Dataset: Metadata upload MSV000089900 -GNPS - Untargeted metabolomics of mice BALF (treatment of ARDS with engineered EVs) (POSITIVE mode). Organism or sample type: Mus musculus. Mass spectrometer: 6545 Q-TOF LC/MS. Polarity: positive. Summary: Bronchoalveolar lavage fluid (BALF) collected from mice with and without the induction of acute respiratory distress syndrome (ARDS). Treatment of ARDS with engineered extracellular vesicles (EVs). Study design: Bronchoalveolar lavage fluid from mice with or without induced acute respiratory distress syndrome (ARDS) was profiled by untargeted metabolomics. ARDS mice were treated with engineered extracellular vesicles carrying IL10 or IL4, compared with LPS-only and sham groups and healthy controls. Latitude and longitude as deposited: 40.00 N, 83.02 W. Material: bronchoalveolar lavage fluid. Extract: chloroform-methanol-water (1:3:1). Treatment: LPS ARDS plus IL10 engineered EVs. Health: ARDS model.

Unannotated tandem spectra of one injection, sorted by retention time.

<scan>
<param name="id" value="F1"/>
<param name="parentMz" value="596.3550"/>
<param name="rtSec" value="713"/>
<moz>596.3535 582.3575 582.8571 594.5790 593.6548 588.8377 591.9663 570.8818 593.8867 542.5609 581.9653 529.3030 133.0865 583.3560 592.9454 131.0720 593.9926 73.0271 221.1439 588.9073 507.1490 397.2645 473.2776 463.7865 399.2569 236.1436 551.8322 205.1060 337.1878 483.2323 309.1912 312.2082 588.9696 382.2124 592.0807 534.1476</moz>
<height>999 126 122 40 37 35 34 34 34 34 30 28 27 25 25 17 17 17 14 14 13 13 12 12 12 11 11 11 9 9 8 7 7 7 6 6</height>
</scan>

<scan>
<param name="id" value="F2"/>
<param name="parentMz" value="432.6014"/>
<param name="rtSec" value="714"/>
<moz>243.1557 221.1388 177.1133 287.1790 265.1663 199.1294 133.0878 309.6956 309.1898 89.0602 124.0790 375.2294 353.2153 222.1375 266.1265 117.0871 155.0995 73.0639 102.0675 266.1652 415.2390 91.0735 294.8451</moz>
<height>999 879 618 516 508 467 456 379 242 193 192 153 149 143 139 138 136 121 116 93 84 71 63</height>
</scan>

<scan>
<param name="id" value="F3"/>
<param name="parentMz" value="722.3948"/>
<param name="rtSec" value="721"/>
<moz>722.3932 692.4237 692.9222 718.9846 720.6261 719.5594 720.7618 716.5443 720.3460 719.2655 710.8394 712.3723 710.1358 673.8309 699.3533 702.6070 693.4166 719.4064 712.4758 89.0610 650.1790 719.0936 715.6382 714.4041 720.4341 720.8870 700.3726 716.6202 527.2474 705.3582 710.2524 700.8740 719.3519</moz>
<height>999 105 88 53 34 28 28 27 27 27 27 27 26 24 21 17 14 13 11 11 9 8 8 7 6 6 6 6 6 6 6 6 5</height>
</scan>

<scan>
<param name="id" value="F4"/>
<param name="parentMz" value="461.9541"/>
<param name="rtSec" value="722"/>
<moz>461.9532 243.1528 221.1409 265.1661 133.0867 199.1281 287.1804 177.1131 89.0588 309.1936 331.2087 155.0984 375.2280 397.2424 80.0532 353.2202</moz>
<height>999 55 50 43 23 19 17 16 15 14 13 12 7 6 6 5</height>
</scan>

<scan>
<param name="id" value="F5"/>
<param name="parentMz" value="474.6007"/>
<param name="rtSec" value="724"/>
<moz>336.8505 284.1432 460.7241 331.1858 159.2088 215.0613 298.1642 263.1413</moz>
<height>999 932 842 593 389 238 223 179</height>
</scan>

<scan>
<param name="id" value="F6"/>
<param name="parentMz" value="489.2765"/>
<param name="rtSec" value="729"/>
<moz>489.2761 177.1104 469.7491 133.0864 484.2826 221.1420 287.2270 483.2724 391.3547</moz>
<height>999 21 17 13 13 8 7 7 7</height>
</scan>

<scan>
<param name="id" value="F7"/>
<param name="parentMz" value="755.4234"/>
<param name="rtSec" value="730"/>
<moz>755.4233 729.8455 750.2902 753.4084 743.6145 753.6915 710.3896 133.0865 753.1510 718.7487 725.9257 725.9514 725.4281 711.1514 725.4015 624.3409 232.1275 753.8342</moz>
<height>999 18 18 18 17 17 17 15 14 11 11 9 8 7 6 6 5 5</height>
</scan>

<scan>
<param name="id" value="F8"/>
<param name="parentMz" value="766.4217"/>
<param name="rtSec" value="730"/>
<moz>766.4184 736.4507 736.9445 763.4779 763.5216 759.9794 760.5509 762.4550 133.0867 87.0445 436.2239 737.4362 634.7764 626.8786 311.2086</moz>
<height>999 114 77 50 42 32 31 31 28 17 16 12 12 10 9</height>
</scan>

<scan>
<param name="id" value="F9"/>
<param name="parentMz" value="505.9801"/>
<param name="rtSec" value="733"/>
<moz>505.9797 265.1667 243.1528 133.0870 221.1392 199.1252 177.1120 353.2180 89.0603 309.1938 287.1779 397.2449 155.0980 331.2049</moz>
<height>999 36 32 30 29 29 28 13 11 10 9 9 7 5</height>
</scan>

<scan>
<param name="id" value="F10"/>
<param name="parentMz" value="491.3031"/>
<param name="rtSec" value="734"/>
<moz>491.3019 221.1376 265.1642 243.1508 287.1805 133.0863 199.1264 309.1920 89.0589 485.2936 177.1142 331.2044 309.6913 80.0535 375.2280 353.2156 155.0989 90.0626 266.1684</moz>
<height>999 45 41 36 23 18 16 13 12 12 12 11 7 7 7 7 7 6 5</height>
</scan>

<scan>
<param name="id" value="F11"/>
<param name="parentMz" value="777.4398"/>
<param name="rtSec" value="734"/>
<moz>777.4362 733.8381 739.5060 773.1284 545.9856 771.2404 747.4354 747.9398 595.4464 658.8454 769.4548 177.1131 748.4331 265.1691 133.0892 774.8964 774.6307 775.6756 774.6717</moz>
<height>999 24 23 23 21 15 14 14 12 11 11 9 8 8 8 6 6 6 5</height>
</scan>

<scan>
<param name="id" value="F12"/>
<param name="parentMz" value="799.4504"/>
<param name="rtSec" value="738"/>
<moz>799.4496 787.6423 795.4511 797.3953 795.6869 133.0833 769.4417 177.1093 782.3106 89.0607 628.8614</moz>
<height>999 16 15 15 15 14 12 8 7 6 5</height>
</scan>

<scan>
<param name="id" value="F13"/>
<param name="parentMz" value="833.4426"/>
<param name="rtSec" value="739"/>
<moz>833.4424 810.4355 830.9100 831.5809 831.0497 822.7867 831.4933 830.5984 766.3845 821.6608 810.9352 827.3411 831.3044 811.4417 793.4683 704.3974 80.0454 831.2216 725.5543 831.8767 791.4674 819.2744 423.2343 735.5677</moz>
<height>999 98 44 44 41 38 38 37 37 35 31 26 26 24 14 13 12 10 10 10 10 8 7 6</height>
</scan>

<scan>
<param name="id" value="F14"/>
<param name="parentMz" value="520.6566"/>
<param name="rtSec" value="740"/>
<moz>520.6556 243.1538 265.1665 177.1134 133.0872 287.1813 155.1007 221.1397 199.1272 287.6822 309.1899 353.2218 397.2459 89.0591 419.2568 331.2045 190.1205 117.0897 80.0562 441.2672 309.6963</moz>
<height>999 39 30 30 23 15 14 14 11 11 11 10 9 9 9 9 7 6 6 5 5</height>
</scan>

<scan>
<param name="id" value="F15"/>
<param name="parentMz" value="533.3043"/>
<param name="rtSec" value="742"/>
<moz>533.3032 89.0602 243.1473 276.1534 221.1317 504.2844</moz>
<height>999 14 12 8 8 6</height>
</scan>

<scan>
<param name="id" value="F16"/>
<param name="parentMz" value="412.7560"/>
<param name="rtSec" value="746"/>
<moz>412.7563 221.1390 309.1928 177.1122 265.1655 133.0864 243.1538 199.1254 155.1009 338.8785 89.0583 397.2505 124.0802 295.1830 287.1839 368.2287 294.8835 309.8559 323.8648 146.0939 375.2351 222.1410 102.0711</moz>
<height>999 154 106 97 93 91 77 61 43 40 38 31 30 28 22 21 20 20 20 18 15 14 14</height>
</scan>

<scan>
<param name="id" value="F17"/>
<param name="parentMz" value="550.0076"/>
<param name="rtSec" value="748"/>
<moz>550.0057 133.0869 243.1532 221.1389 177.1122 89.0604 265.1659 353.2179 287.1794 199.1270 331.2041 397.2471 155.0996 485.2957 80.0549</moz>
<height>999 33 31 25 22 21 19 12 11 10 9 8 7 6 5</height>
</scan>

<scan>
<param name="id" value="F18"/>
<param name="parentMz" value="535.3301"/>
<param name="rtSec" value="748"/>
<moz>535.3292 221.1387 265.1642 89.0596 243.1532 133.0872 485.3032 177.1151 287.1803 199.1251 309.1898 375.2286 353.2221 529.3234 221.1774 491.3022 397.2435 521.3162 353.7164 506.3061</moz>
<height>999 37 34 24 21 20 19 14 11 10 9 9 8 8 7 6 6 6 6 5</height>
</scan>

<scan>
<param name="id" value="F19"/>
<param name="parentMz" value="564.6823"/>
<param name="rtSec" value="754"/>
<moz>564.6810 243.1523 133.0861 199.1285 221.1403 265.1669 177.1133 309.1921 397.2447 102.0714 287.1817 419.7584 353.2177 463.7834</moz>
<height>999 18 15 15 13 11 11 10 9 9 8 7 7 6</height>
</scan>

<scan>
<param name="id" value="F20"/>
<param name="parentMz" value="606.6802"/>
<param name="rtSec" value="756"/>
<moz>606.6812 586.6870 199.1296 315.2059 587.0176 131.0581 601.0117 583.3450 210.1142 590.6915 572.0243 221.1393 587.3056 73.0639</moz>
<height>999 22 17 17 17 16 13 13 12 11 11 9 7 6</height>
</scan>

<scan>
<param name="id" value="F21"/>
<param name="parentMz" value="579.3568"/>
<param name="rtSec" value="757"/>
<moz>579.3564 133.0876 221.1391 177.1126 353.2178 199.1268 89.0604 265.1619 287.1787 419.2546 243.1532 463.2797 529.3182 529.8220 419.7610 573.3418</moz>
<height>999 22 20 16 13 9 8 8 7 7 7 7 7 5 5 5</height>
</scan>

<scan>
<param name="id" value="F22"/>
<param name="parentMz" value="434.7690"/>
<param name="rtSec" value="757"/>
<moz>434.7697 221.1411 265.1660 155.1006 133.0856 102.0688 243.1554 177.1136 199.1231 89.0604 124.0807 323.8697 371.2299 368.2285 367.8945 309.1904 353.2122 279.8425 415.2540 375.2297 117.0884 331.7070 73.0638 168.1077 195.1198 295.1921 353.9900 375.8804</moz>
<height>999 82 74 48 46 41 39 38 37 27 24 23 23 17 16 16 15 14 14 12 11 11 11 11 9 9 8 8</height>
</scan>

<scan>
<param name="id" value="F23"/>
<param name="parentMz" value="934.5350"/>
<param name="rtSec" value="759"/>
<moz>934.5355 934.0379</moz>
<height>999 18</height>
</scan>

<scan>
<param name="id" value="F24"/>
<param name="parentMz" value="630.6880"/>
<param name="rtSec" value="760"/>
<moz>630.6882 623.6689 610.0358 236.1322 615.0042 342.8707 342.6938 509.6089 624.3495 221.1367 329.1034 546.7405 614.6909 626.1375 515.6267 616.0087</moz>
<height>999 16 13 13 10 9 9 8 8 7 6 6 6 6 6 5</height>
</scan>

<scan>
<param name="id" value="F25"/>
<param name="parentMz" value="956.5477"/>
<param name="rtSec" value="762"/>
<moz>956.5486 956.0593 955.4657 956.4182</moz>
<height>999 16 8 6</height>
</scan>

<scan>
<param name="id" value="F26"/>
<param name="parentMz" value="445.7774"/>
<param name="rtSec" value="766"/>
<moz>445.7752 221.1398 133.0874 309.1937 124.0799 309.8574 243.1547 102.0701 265.1648 250.8213 424.5056 421.2361 221.1101 430.4720 375.2310 287.1750 176.1023 89.0581 323.8757</moz>
<height>999 135 110 69 62 37 36 34 30 26 25 21 17 17 16 16 14 9 5</height>
</scan>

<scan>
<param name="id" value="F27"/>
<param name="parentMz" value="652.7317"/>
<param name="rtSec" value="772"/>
<moz>652.7312 243.1537 221.1358 146.0943 177.1115 133.0838 382.8753 324.2065 89.0605 287.1851 309.1869 210.1206 474.7702 551.3392 559.2941 595.8558 161.1176 375.7333 623.3797 141.1462 80.0535 635.3788 485.7871 395.2248 443.2820 551.8325</moz>
<height>999 20 18 17 14 13 13 11 9 9 9 8 8 8 8 8 7 7 7 6 6 6 6 5 5 5</height>
</scan>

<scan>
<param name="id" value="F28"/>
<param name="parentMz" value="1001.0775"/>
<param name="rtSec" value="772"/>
<moz>1001.0762 1000.5757 1001.2822 1001.3934 1001.4783</moz>
<height>999 912 28 16 13</height>
</scan>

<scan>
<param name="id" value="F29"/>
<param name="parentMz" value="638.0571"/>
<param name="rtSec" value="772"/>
<moz>638.0564 221.1388 507.3078 177.1104 441.2719 199.1235 630.6405 265.1629 243.1530 595.3566 133.0864 419.2530 80.0524 617.8778 113.0606 485.7913 632.0485 175.0944 353.2166 632.3755 568.8557 354.2127 551.8480</moz>
<height>999 25 25 22 20 16 15 14 13 9 9 9 9 8 8 8 7 7 7 7 6 5 5</height>
</scan>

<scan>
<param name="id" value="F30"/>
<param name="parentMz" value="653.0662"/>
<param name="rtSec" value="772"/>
<moz>653.0665 221.1389 177.1116 89.0586 309.1879 265.1696 243.1525 638.0352 133.0850 603.6929 199.1286 279.8431 124.0800 90.0624 528.9734 205.1436 117.0894 551.8320 309.6897 217.1025 155.0964 161.1187 595.8546 527.3002 485.7939</moz>
<height>999 57 28 17 15 14 13 13 12 11 10 10 9 8 7 7 6 6 6 6 5 5 5 5 5</height>
</scan>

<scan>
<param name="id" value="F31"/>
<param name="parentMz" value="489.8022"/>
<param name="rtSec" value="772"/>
<moz>489.8006 89.0607 265.1638 221.1370 177.1113 133.0857 309.1929 243.1517 199.1260 294.8502 397.2446 124.0819 279.8397 485.5309 323.8726 338.8760 80.0577 168.1087 353.2198 382.9028 333.1430 375.7288 265.2953 441.7683</moz>
<height>999 45 44 37 32 30 30 29 22 21 20 16 16 15 15 14 13 13 12 9 9 8 8 8</height>
</scan>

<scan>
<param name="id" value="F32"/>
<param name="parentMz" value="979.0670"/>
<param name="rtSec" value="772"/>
<moz>979.0673 189.1118 177.1125 976.5253 89.0569 708.4213 705.4290 922.2216</moz>
<height>999 19 10 7 7 6 6 5</height>
</scan>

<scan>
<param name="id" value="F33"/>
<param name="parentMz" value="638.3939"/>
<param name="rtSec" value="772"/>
<moz>638.3929 133.0862 221.1396 243.1548 199.1278 309.1854 602.6929 623.3647 506.7958 441.2666 89.0568 287.1833 177.1096 135.1012 161.1182 80.0540 617.7180 190.1152 408.7917 595.3650 463.7906 265.1645 529.3302 485.2857 134.0868 588.0143 459.2808 367.3857 331.7089 331.2088 632.0441</moz>
<height>999 44 38 26 21 18 18 17 17 16 16 16 16 16 12 12 12 11 11 10 10 10 9 9 8 8 8 6 6 5 5</height>
</scan>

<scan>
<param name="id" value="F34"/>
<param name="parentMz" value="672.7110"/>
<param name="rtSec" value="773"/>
<moz>672.7104 89.0593 669.2647 652.7310 177.1152 640.4648 608.3704 653.0510 653.3946 265.1643 669.8828 168.1057 587.0161 645.3519 327.2186 551.2982 551.7440 659.1697 666.7380</moz>
<height>999 29 28 28 27 27 26 25 25 22 18 17 17 16 14 11 11 10 10</height>
</scan>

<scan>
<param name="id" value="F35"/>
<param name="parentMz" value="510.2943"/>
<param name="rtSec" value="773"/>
<moz>510.2933 506.3073 243.1511 495.5470 506.5637 263.1408 199.1228 483.2712 505.0620 395.9832 188.1020 336.8560 496.0567 499.8124 265.1633 502.8013 111.0747 221.1358 409.8947 307.1682 469.2841 453.9313 233.7926 232.1284 501.0540 416.7270 410.2227 133.0861 249.1264</moz>
<height>999 58 50 33 29 26 26 25 23 21 20 20 18 17 16 15 15 14 13 13 12 12 12 12 11 11 10 9 9</height>
</scan>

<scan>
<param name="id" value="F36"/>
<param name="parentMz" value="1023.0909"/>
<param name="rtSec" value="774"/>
<moz>1023.0906 1013.6979 1020.7446 1003.8260</moz>
<height>999 12 10 5</height>
</scan>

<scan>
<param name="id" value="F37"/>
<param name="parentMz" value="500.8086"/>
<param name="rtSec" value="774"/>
<moz>500.8084 243.1552 221.1394 89.0575 309.1956 177.1119 455.9449 287.1816 367.8958 265.1652 133.0887 353.2168 441.2704 323.8729 496.0475 485.9657 397.2443 273.8396 288.1822 371.2327 244.2953 242.1461 199.1227 175.0972 443.2766 496.5538</moz>
<height>999 62 44 22 21 21 17 17 16 16 15 14 13 13 13 12 11 10 10 9 8 8 8 8 7 7</height>
</scan>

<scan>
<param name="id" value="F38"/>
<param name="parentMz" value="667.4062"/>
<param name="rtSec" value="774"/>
<moz>667.4059 309.1913 294.8532 89.0599 80.0506 265.1681 660.0396 441.2728 376.2312 463.2861 124.0795 507.7840 146.0936 135.0988 243.1517 485.8009 73.0285 374.2193 625.7794 573.3561 604.8690 662.6116 551.8335 221.1367 507.8325 203.1277</moz>
<height>999 19 13 12 12 11 11 10 10 9 9 9 8 7 7 7 6 6 6 6 6 6 5 5 5 5</height>
</scan>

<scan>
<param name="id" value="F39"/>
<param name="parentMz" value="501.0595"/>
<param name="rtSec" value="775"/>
<moz>501.0591 177.1127 243.1539 221.1423 265.1664 294.8520 309.1915 353.2174 155.1009 397.2444 146.0960 89.0608 476.7659 280.1741 80.0549 287.1843 199.1255 474.2977 412.2607 323.8647 353.7177 212.1332 455.9441 327.2008 441.2643 133.0879 490.0542 58.0414 430.5086</moz>
<height>999 40 36 29 27 25 23 22 19 13 12 11 11 10 10 10 10 9 9 8 8 8 8 8 7 7 7 7 6</height>
</scan>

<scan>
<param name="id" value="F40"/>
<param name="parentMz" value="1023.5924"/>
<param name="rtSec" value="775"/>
<moz>1023.0895 1023.5909 1023.7963 1023.8936 1023.3398 1022.1129 1023.4503 1023.9590 1022.5836 1022.9105</moz>
<height>999 545 18 16 16 10 10 8 7 6</height>
</scan>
